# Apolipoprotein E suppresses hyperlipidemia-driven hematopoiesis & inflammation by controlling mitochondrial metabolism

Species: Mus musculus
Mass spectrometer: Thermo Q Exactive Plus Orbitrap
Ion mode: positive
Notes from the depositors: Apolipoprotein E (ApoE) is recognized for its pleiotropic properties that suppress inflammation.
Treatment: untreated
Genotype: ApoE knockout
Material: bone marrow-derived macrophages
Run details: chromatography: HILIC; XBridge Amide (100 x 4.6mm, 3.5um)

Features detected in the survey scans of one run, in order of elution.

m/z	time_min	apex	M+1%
769.000	9.66	4.6e5	-
392.027	9.66	3.7e5	-
266.955	9.66	3.4e5	-
188.192	9.66	3.2e5	-
664.996	9.66	3.0e5	-
351.241	9.66	2.0e5	-
564.005	9.69	4.4e5	-
790.990	9.69	3.6e5	-
186.973	9.69	3.1e5	-
686.998	9.69	3.0e5	-
777.991	9.69	2.4e5	-
186.940	9.69	1.9e5	-
317.996	9.71	1.0e6	-
728.003	9.71	5.1e5	-
161.993	9.71	2.8e5	-
171.149	9.71	2.5e5	-
64.027	9.71	1.6e5	-
64.005	9.71	1.1e5	-
235.994	9.74	1.1e6	-
350.972	9.74	7.5e5	-
400.000	9.74	7.0e5	-
186.966	9.74	6.3e5	-
268.947	9.74	5.8e5	-
858.990	9.74	5.7e5	-
810.003	9.74	5.2e5	-
857.529	9.74	4.8e5	-
775.527	9.74	4.2e5	-
135.022	9.74	4.0e5	-
147.016	9.74	4.0e5	-
646.004	9.74	3.4e5	-
244.053	9.74	2.3e5	-
110.027	9.77	2.8e5	-
133.105	9.77	1.8e5	-
310.057	9.79	8.9e5	-
104.998	9.79	7.5e5	-
105.039	9.79	7.4e5	-
449.982	9.79	5.3e5	-
482.003	9.79	4.3e5	-
734.525	9.79	4.1e5	-
190.002	9.79	3.3e5	-
